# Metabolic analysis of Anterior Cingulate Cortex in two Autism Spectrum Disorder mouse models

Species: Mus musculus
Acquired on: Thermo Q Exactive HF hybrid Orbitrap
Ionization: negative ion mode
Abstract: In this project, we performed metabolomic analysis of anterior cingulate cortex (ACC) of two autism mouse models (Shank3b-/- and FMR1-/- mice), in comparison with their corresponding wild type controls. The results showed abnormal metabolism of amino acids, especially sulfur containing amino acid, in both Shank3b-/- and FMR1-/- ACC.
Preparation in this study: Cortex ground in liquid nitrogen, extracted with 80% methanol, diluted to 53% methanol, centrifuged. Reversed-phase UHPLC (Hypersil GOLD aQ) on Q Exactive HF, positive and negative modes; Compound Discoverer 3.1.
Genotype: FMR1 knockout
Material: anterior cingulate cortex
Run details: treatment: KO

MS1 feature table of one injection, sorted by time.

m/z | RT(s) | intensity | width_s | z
376.1304 | 820 | 2.7e5 | 3 | -
375.1331 | 820 | 2.4e5 | 4 | -
347.1516 | 820 | 2.1e5 | 3 | -
305.1957 | 820 | 1.9e5 | 3 | -
299.0961 | 820 | 1.6e5 | 3 | -
115.9162 | 820 | 1.6e5 | 11 | -
261.1884 | 820 | 1.6e5 | 4 | -
455.3037 | 820 | 1.6e5 | 10 | -
264.1974 | 822 | 1.2e5 | 20 | -
116.9529 | 822 | 1.1e5 | 15 | -
341.2128 | 822 | 9.6e4 | 4 | -
386.1650 | 822 | 9.4e4 | 6 | -
354.2656 | 822 | 9.3e5 | 5 | 1
115.8997 | 822 | 2.6e5 | 6 | -
742.4377 | 822 | 1.4e5 | 3 | -
116.9072 | 822 | 1.4e5 | 6 | -
294.2446 | 823 | 9.9e5 | 6 | 1
255.1972 | 823 | 7.2e5 | 4 | 1
115.9445 | 823 | 2.8e5 | 6 | -
323.1982 | 823 | 1.5e5 | 4 | -
341.2513 | 823 | 1.1e5 | 9 | -
311.2235 | 823 | 5.6e5 | 6 | 1
285.2441 | 823 | 3.6e5 | 4 | 1
820.3616 | 823 | 2.1e5 | 4 | 2
393.1788 | 823 | 2.0e5 | 9 | -
619.4443 | 823 | 1.2e5 | 5 | -
381.3414 | 824 | 2.0e5 | 11 | -
313.1486 | 824 | 1.1e5 | 7 | -
327.1645 | 825 | 1.5e5 | 5 | -
165.0413 | 825 | 1.0e6 | 5 | -
149.0100 | 825 | 7.1e5 | 5 | -
396.1859 | 825 | 1.2e5 | 6 | -
166.0410 | 825 | 1.2e5 | 4 | -
150.0097 | 825 | 1.0e5 | 3 | -
278.2495 | 826 | 3.3e5 | 5 | 1
343.2286 | 826 | 1.1e6 | 5 | 1
381.3551 | 826 | 2.8e5 | 4 | -
309.1749 | 826 | 2.0e5 | 3 | -
654.4216 | 827 | 3.9e5 | 6 | 1
315.2548 | 827 | 2.2e5 | 5 | -
439.3436 | 827 | 9.7e4 | 11 | -
257.2128 | 828 | 1.0e6 | 4 | 1
297.0478 | 828 | 1.3e5 | 6 | -
640.4047 | 828 | 2.1e5 | 7 | -
540.3776 | 828 | 1.8e5 | 5 | -
429.2766 | 829 | 3.4e5 | 4 | 1
369.1381 | 829 | 1.3e5 | 3 | -
291.1973 | 829 | 1.1e5 | 8 | -
591.4138 | 829 | 1.1e5 | 3 | -
381.0767 | 830 | 3.7e5 | 9 | 1
345.2443 | 830 | 2.9e5 | 6 | -
307.1953 | 830 | 2.0e5 | 24 | -
287.2234 | 830 | 1.9e5 | 6 | -
445.2607 | 830 | 1.1e5 | 5 | -
526.3619 | 830 | 1.0e5 | 5 | -
324.2019 | 831 | 1.5e5 | 6 | -
358.2970 | 831 | 9.9e4 | 3 | -
234.1505 | 832 | 2.8e5 | 5 | -
285.9567 | 832 | 1.1e5 | 88 | -
323.2599 | 833 | 2.7e5 | 5 | -
381.1772 | 833 | 9.7e4 | 14 | -
301.2181 | 833 | 5.2e5 | 4 | 1
237.1865 | 833 | 2.3e5 | 5 | -
537.6666 | 833 | 1.7e5 | 4 | 2
381.1913 | 834 | 3.5e5 | 19 | -
115.9163 | 834 | 1.4e5 | 12 | -
398.2676 | 834 | 1.3e5 | 3 | -
279.1640 | 834 | 1.1e5 | 4 | -
119.9247 | 835 | 1.9e5 | 127 | -
385.2171 | 835 | 1.0e5 | 12 | -
293.2130 | 835 | 7.5e5 | 4 | 1
381.2367 | 835 | 2.6e5 | 21 | -
412.3190 | 835 | 2.6e5 | 7 | -
383.1393 | 835 | 9.9e4 | 28 | -
347.2600 | 836 | 8.1e5 | 6 | 1
525.6665 | 836 | 3.6e5 | 5 | 2
304.9109 | 836 | 1.1e5 | 7 | -
321.0930 | 836 | 9.7e4 | 5 | -
314.2340 | 836 | 4.5e5 | 4 | -
1216.3116 | 836 | 1.9e5 | 6 | -
1064.3962 | 836 | 1.9e5 | 7 | -
391.1784 | 836 | 1.6e5 | 3 | -
116.9071 | 836 | 1.2e5 | 7 | -
517.3548 | 837 | 1.5e5 | 8 | -
306.9078 | 837 | 1.4e5 | 8 | -
1419.0306 | 837 | 1.2e5 | 7 | -
1064.0235 | 837 | 1.7e5 | 10 | 2
945.5725 | 837 | 1.7e5 | 8 | 3
1216.4541 | 837 | 1.5e5 | 10 | -
126.9305 | 837 | 1.1e5 | 20 | -
945.4602 | 837 | 9.5e4 | 6 | -
243.1970 | 838 | 1.0e6 | 4 | 1
945.7954 | 838 | 3.8e5 | 3 | -
471.3344 | 838 | 3.0e5 | 8 | 1
1216.1667 | 838 | 2.3e5 | 8 | -
1064.1469 | 838 | 2.3e5 | 8 | -
945.6848 | 838 | 2.0e5 | 6 | 3
1216.5954 | 838 | 1.6e5 | 4 | -
851.1148 | 838 | 1.4e5 | 7 | -
1216.0259 | 838 | 1.3e5 | 7 | -
471.3499 | 838 | 9.8e4 | 3 | -
383.2207 | 839 | 7.5e5 | 30 | -
321.1752 | 839 | 6.2e5 | 3 | -
115.9230 | 839 | 3.5e5 | 7 | -
643.2902 | 839 | 1.9e5 | 4 | -
1063.7699 | 839 | 1.5e5 | 7 | 2
851.0155 | 839 | 1.3e5 | 4 | -
1419.3637 | 839 | 1.2e5 | 7 | -
1215.8794 | 839 | 1.1e5 | 5 | -
279.1974 | 839 | 9.9e4 | 3 | -
393.1725 | 840 | 4.7e5 | 5 | -
341.2130 | 840 | 4.6e5 | 4 | -
427.0892 | 840 | 1.6e5 | 4 | -
633.3692 | 840 | 1.5e5 | 4 | -
487.1319 | 840 | 1.3e5 | 7 | -
365.1792 | 840 | 1.3e5 | 4 | -
281.2127 | 840 | 4.0e5 | 6 | -
481.3006 | 840 | 2.6e5 | 4 | -
440.0412 | 840 | 1.4e5 | 8 | -
669.4581 | 840 | 1.3e5 | 3 | -
465.1034 | 840 | 1.1e5 | 6 | -
257.2128 | 841 | 6.3e5 | 4 | -
397.1696 | 841 | 2.1e5 | 3 | -
619.4449 | 841 | 1.8e5 | 3 | -
381.2596 | 841 | 1.3e5 | 26 | -
1419.1937 | 841 | 9.8e4 | 6 | -
327.1645 | 842 | 8.3e5 | 5 | 1
283.2285 | 842 | 6.1e5 | 5 | -
381.0790 | 842 | 4.6e5 | 11 | -
313.2392 | 842 | 4.4e5 | 5 | -
383.1935 | 842 | 3.1e5 | 9 | 1
341.1797 | 842 | 1.9e5 | 5 | -
115.9161 | 842 | 1.2e5 | 11 | -
275.1692 | 843 | 8.7e5 | 5 | 1
263.2021 | 843 | 4.4e5 | 5 | -
381.0728 | 843 | 3.5e5 | 14 | -
315.2550 | 843 | 3.4e5 | 4 | -
284.2237 | 843 | 2.5e5 | 4 | -
630.3886 | 843 | 2.4e5 | 4 | -
591.4135 | 843 | 2.1e5 | 4 | -
369.1378 | 843 | 1.9e5 | 4 | -
225.2229 | 843 | 1.9e5 | 4 | -
375.0949 | 843 | 1.6e5 | 4 | -
235.1708 | 843 | 1.2e5 | 5 | -
301.1668 | 845 | 1.1e6 | 5 | 1
361.1880 | 845 | 2.7e5 | 5 | -
566.2533 | 845 | 1.6e5 | 4 | -
305.1800 | 846 | 7.0e5 | 5 | -
381.2365 | 846 | 3.8e5 | 10 | -
481.2587 | 846 | 2.6e5 | 4 | -
323.2602 | 846 | 2.5e5 | 9 | -
666.0609 | 846 | 1.2e5 | 7 | -
421.2270 | 847 | 7.8e5 | 4 | -
325.2754 | 847 | 2.6e5 | 10 | -
115.9448 | 847 | 2.4e5 | 11 | -
322.2761 | 847 | 1.2e5 | 8 | -
498.1537 | 848 | 7.9e5 | 54 | 1
287.2233 | 848 | 6.1e5 | 4 | -
321.2209 | 848 | 4.0e5 | 4 | -
384.3124 | 848 | 3.4e5 | 11 | -
148.0283 | 848 | 2.4e5 | 130 | -
340.2496 | 848 | 2.3e5 | 4 | -
371.3173 | 848 | 1.6e5 | 4 | -
163.8408 | 848 | 1.4e5 | 39 | -
165.8378 | 848 | 1.3e5 | 42 | -
430.3185 | 848 | 1.2e5 | 4 | -
382.2962 | 848 | 1.0e5 | 4 | -
469.3334 | 849 | 4.4e5 | 4 | -
345.2442 | 849 | 1.9e5 | 4 | -
282.2526 | 849 | 1.3e5 | 118 | -
324.2917 | 849 | 1.2e5 | 8 | -
360.2223 | 849 | 4.3e5 | 4 | -
321.2107 | 849 | 4.1e5 | 5 | -
444.0675 | 849 | 1.1e5 | 33 | -
319.1956 | 850 | 9.7e5 | 5 | -
541.1793 | 850 | 4.5e5 | 4 | 1
367.2859 | 850 | 1.7e5 | 6 | -
384.2766 | 850 | 1.5e5 | 4 | -
321.2987 | 850 | 1.3e5 | 4 | -
419.1233 | 851 | 1.3e5 | 8 | -
534.1334 | 851 | 1.1e5 | 7 | -
410.2483 | 851 | 1.0e5 | 18 | -
319.2286 | 852 | 6.2e5 | 4 | -
331.2499 | 852 | 3.7e5 | 5 | -
585.2053 | 852 | 2.4e5 | 5 | -
522.2638 | 852 | 2.2e5 | 5 | -
381.1771 | 852 | 1.7e5 | 13 | -
420.2439 | 852 | 1.1e5 | 15 | -
375.2015 | 852 | 9.8e4 | 13 | -
239.0602 | 853 | 7.4e5 | 5 | -
621.2965 | 853 | 5.4e5 | 5 | -
115.8982 | 853 | 3.2e5 | 26 | -
224.0279 | 853 | 1.9e5 | 5 | -
321.0873 | 853 | 1.4e5 | 28 | -
498.2637 | 853 | 1.2e5 | 5 | -
532.2584 | 853 | 1.0e5 | 32 | -
481.2583 | 854 | 7.1e5 | 6 | 1
283.2283 | 854 | 6.4e5 | 6 | 1
299.2599 | 854 | 5.4e5 | 5 | -
617.3592 | 855 | 1.0e6 | 4 | 1
526.3163 | 855 | 6.8e5 | 5 | 1
337.1863 | 855 | 5.0e5 | 15 | -
381.3430 | 855 | 4.7e5 | 19 | -
324.1928 | 855 | 2.3e5 | 35 | -
452.2795 | 855 | 1.6e5 | 5 | -
321.2928 | 855 | 1.2e5 | 19 | -
457.2066 | 855 | 9.8e4 | 8 | -
661.3859 | 856 | 5.7e5 | 5 | -
443.0663 | 856 | 2.6e5 | 51 | -
647.3859 | 856 | 2.1e5 | 4 | -
553.3355 | 856 | 1.5e5 | 4 | -
423.1159 | 857 | 7.6e5 | 6 | -
407.1883 | 857 | 7.2e5 | 5 | -
705.4122 | 857 | 3.4e5 | 4 | -
651.3774 | 857 | 2.7e5 | 4 | -
441.1056 | 857 | 2.3e5 | 4 | -
395.1542 | 857 | 2.2e5 | 4 | -
501.1477 | 857 | 1.9e5 | 5 | -
377.2325 | 857 | 1.7e5 | 19 | -
379.1937 | 857 | 1.7e5 | 4 | -
132.9430 | 857 | 1.1e5 | 48 | -
381.1602 | 858 | 4.3e5 | 27 | 1
441.1808 | 858 | 3.0e5 | 13 | -
459.1381 | 858 | 2.2e5 | 23 | -
535.1299 | 858 | 1.5e5 | 34 | -
338.1889 | 858 | 1.3e5 | 12 | -
266.0179 | 858 | 1.1e5 | 34 | -
381.0877 | 859 | 3.6e5 | 17 | -
325.0846 | 859 | 3.0e5 | 7 | -
894.4616 | 859 | 2.5e5 | 6 | 1
167.0194 | 859 | 2.3e5 | 26 | -
446.2411 | 859 | 1.6e5 | 19 | -
790.5584 | 859 | 1.4e5 | 18 | -
565.2316 | 859 | 1.3e5 | 27 | -
658.4194 | 860 | 5.3e5 | 5 | 1
840.5781 | 860 | 3.3e5 | 42 | 1
257.2130 | 860 | 2.5e5 | 13 | -
480.1423 | 860 | 2.1e5 | 17 | -
549.1455 | 860 | 2.0e5 | 28 | -
388.1493 | 860 | 1.8e5 | 31 | -
386.1518 | 860 | 1.7e5 | 25 | -
421.2401 | 860 | 1.7e5 | 21 | -
498.2211 | 860 | 1.6e5 | 17 | -
668.1952 | 860 | 9.6e5 | 4 | 1
450.2636 | 860 | 7.5e5 | 6 | -
481.2367 | 860 | 7.5e5 | 6 | 1
309.2055 | 860 | 7.2e5 | 4 | -
568.0336 | 860 | 6.8e5 | 4 | -
1137.5461 | 860 | 6.4e5 | 4 | 1
568.5227 | 860 | 6.1e5 | 6 | -
142.0712 | 860 | 5.2e5 | 4 | -
152.9963 | 860 | 5.2e5 | 5 | -
333.2268 | 860 | 4.4e5 | 4 | -
625.1882 | 860 | 4.4e5 | 5 | 1
403.1636 | 860 | 3.8e5 | 4 | -
142.3186 | 860 | 3.8e5 | 4 | -
563.4180 | 860 | 3.7e5 | 4 | -
327.1274 | 860 | 3.6e5 | 4 | -
430.1586 | 860 | 3.0e5 | 21 | -
154.8230 | 860 | 2.8e5 | 5 | -
404.1624 | 860 | 2.8e5 | 4 | -
115.9251 | 860 | 2.8e5 | 11 | -
467.1222 | 860 | 2.7e5 | 16 | -
505.1379 | 860 | 2.5e5 | 22 | -
102.5601 | 860 | 2.4e5 | 4 | -
596.2292 | 860 | 2.2e5 | 4 | -
624.1886 | 860 | 2.1e5 | 4 | -
142.3221 | 860 | 1.7e5 | 4 | -
690.1765 | 860 | 1.6e5 | 4 | -
162.9403 | 860 | 1.5e5 | 16 | -
321.0922 | 860 | 1.5e5 | 18 | -
567.2262 | 860 | 1.4e5 | 35 | -
386.2379 | 861 | 1.1e6 | 4 | -
345.2112 | 861 | 8.3e5 | 4 | 1
299.2598 | 861 | 8.1e5 | 4 | -
568.5131 | 861 | 6.2e5 | 7 | -
623.4181 | 861 | 5.4e5 | 4 | -
409.2457 | 861 | 4.7e5 | 33 | -
293.2125 | 861 | 3.4e5 | 6 | -
401.1437 | 861 | 3.3e5 | 4 | -
531.2313 | 861 | 3.0e5 | 36 | -
454.2559 | 861 | 2.8e5 | 24 | -
228.2686 | 861 | 2.8e5 | 4 | -
947.3870 | 861 | 2.0e5 | 4 | -
519.1572 | 861 | 1.5e5 | 17 | -
474.1535 | 861 | 1.3e5 | 17 | -
488.2508 | 862 | 4.1e5 | 36 | -
321.2438 | 862 | 3.8e5 | 6 | -
595.2897 | 862 | 2.9e5 | 4 | -
115.9164 | 862 | 2.6e5 | 24 | -
845.6126 | 862 | 2.1e5 | 33 | -
382.3521 | 862 | 1.4e5 | 14 | -
477.2174 | 862 | 1.3e5 | 17 | -
599.4186 | 863 | 5.8e5 | 4 | 1
403.1960 | 863 | 3.6e5 | 42 | -
354.2445 | 863 | 3.5e5 | 4 | -
377.1433 | 864 | 1.7e5 | 4 | -
269.2127 | 865 | 7.5e5 | 5 | -
449.3287 | 865 | 5.2e5 | 5 | -
431.1549 | 865 | 4.8e5 | 27 | -
319.2286 | 865 | 4.4e5 | 14 | -
149.0246 | 865 | 3.3e5 | 131 | -
478.2948 | 865 | 2.5e5 | 5 | -
245.1947 | 865 | 1.9e5 | 16 | -
407.2217 | 865 | 1.7e5 | 4 | -
186.9741 | 865 | 1.6e5 | 35 | -
463.2527 | 865 | 1.3e5 | 18 | -
383.2920 | 866 | 5.2e5 | 5 | -
381.2432 | 866 | 5.0e5 | 44 | -
445.2403 | 866 | 4.9e5 | 32 | -
466.1266 | 866 | 3.7e5 | 30 | -
489.2476 | 866 | 3.2e5 | 32 | -
305.2158 | 866 | 3.1e5 | 27 | -
445.1745 | 866 | 2.1e5 | 17 | -
260.9567 | 866 | 1.6e5 | 19 | -
321.2149 | 866 | 1.2e5 | 6 | -
532.2579 | 866 | 9.8e4 | 5 | -
1049.5666 | 867 | 9.3e5 | 4 | 1
606.2829 | 867 | 8.4e5 | 5 | 1
131.0703 | 867 | 8.2e5 | 6 | -
624.2056 | 867 | 7.6e5 | 6 | 1
168.9635 | 867 | 7.0e5 | 13 | -
387.1479 | 867 | 6.8e5 | 37 | -
444.2437 | 867 | 5.7e5 | 23 | -
289.2187 | 867 | 5.5e5 | 10 | -
435.1338 | 867 | 5.3e5 | 18 | 1
524.0599 | 867 | 5.2e5 | 6 | -
506.3494 | 867 | 3.4e5 | 5 | -
131.0735 | 867 | 3.2e5 | 5 | -
154.9479 | 867 | 3.1e5 | 13 | -
115.8992 | 867 | 3.1e5 | 16 | -
924.4572 | 867 | 2.9e5 | 4 | -
487.2546 | 867 | 2.9e5 | 25 | -
641.2191 | 867 | 2.7e5 | 5 | -
200.9897 | 867 | 2.7e5 | 13 | -
131.3213 | 867 | 2.5e5 | 4 | -
536.2374 | 867 | 1.5e5 | 20 | -
181.0352 | 867 | 1.4e5 | 12 | -
439.1831 | 867 | 1.1e5 | 6 | -
203.0352 | 867 | 1.1e5 | 7 | -
381.1914 | 868 | 7.5e5 | 13 | -
381.3419 | 868 | 5.7e5 | 10 | -
1025.5661 | 868 | 5.1e5 | 5 | -
491.1223 | 868 | 3.1e5 | 36 | -
392.2352 | 868 | 3.1e5 | 12 | -
182.9790 | 868 | 2.9e5 | 13 | -
464.1292 | 868 | 2.5e5 | 23 | -
428.2036 | 868 | 2.4e5 | 15 | -
325.2752 | 868 | 2.0e5 | 7 | -
548.1487 | 868 | 1.4e5 | 18 | -
388.2865 | 869 | 1.1e6 | 4 | 1
578.3258 | 869 | 5.5e5 | 5 | -
125.0704 | 869 | 3.7e5 | 5 | -
394.2335 | 869 | 3.6e5 | 11 | -
600.2045 | 869 | 3.4e5 | 4 | -
582.2821 | 869 | 3.2e5 | 5 | -
566.2289 | 869 | 2.4e5 | 11 | -
419.2446 | 869 | 2.4e5 | 22 | -
537.2348 | 869 | 2.2e5 | 18 | -
499.2177 | 869 | 1.8e5 | 19 | -
439.2365 | 869 | 1.8e5 | 17 | -
432.1565 | 869 | 1.8e5 | 20 | -
485.2261 | 869 | 1.5e5 | 8 | -
1091.9889 | 869 | 1.3e5 | 11 | -
736.2635 | 869 | 1.1e5 | 7 | -
820.5521 | 870 | 1.1e6 | 5 | -
353.1431 | 870 | 7.5e5 | 6 | 1
552.3107 | 870 | 6.2e5 | 6 | -
347.2435 | 870 | 6.0e5 | 23 | -
430.1788 | 870 | 5.5e5 | 5 | -
612.3323 | 870 | 4.7e5 | 5 | -
311.2054 | 870 | 3.1e5 | 5 | -
1067.6138 | 870 | 3.0e5 | 5 | -
642.3426 | 870 | 3.0e5 | 5 | -
353.2164 | 870 | 2.4e5 | 6 | -
433.2376 | 870 | 2.1e5 | 7 | -
619.4453 | 870 | 2.1e5 | 6 | -
698.2790 | 870 | 1.8e5 | 5 | -
193.0157 | 870 | 1.7e5 | 34 | -
508.1358 | 870 | 1.6e5 | 18 | -
490.1257 | 870 | 1.6e5 | 20 | -
796.5519 | 871 | 9.3e5 | 4 | -
358.2461 | 871 | 8.0e5 | 4 | -
315.2350 | 871 | 7.9e5 | 8 | -
463.2263 | 871 | 7.6e5 | 4 | -
108.9966 | 871 | 6.4e5 | 28 | -
429.1805 | 871 | 5.6e5 | 5 | -
471.2095 | 871 | 5.1e5 | 26 | 1
844.6098 | 871 | 4.4e5 | 30 | -
251.8203 | 871 | 3.7e5 | 5 | -
541.4475 | 871 | 3.3e5 | 4 | -
547.4051 | 871 | 3.1e5 | 15 | -
708.3510 | 871 | 2.6e5 | 5 | -
864.4868 | 871 | 2.3e5 | 6 | -
493.2270 | 871 | 2.2e5 | 9 | -
745.3706 | 871 | 2.0e5 | 8 | -
521.2247 | 871 | 1.9e5 | 20 | -
640.4004 | 871 | 1.8e5 | 18 | -
492.2301 | 871 | 1.6e5 | 11 | -
492.1230 | 871 | 1.5e5 | 24 | -
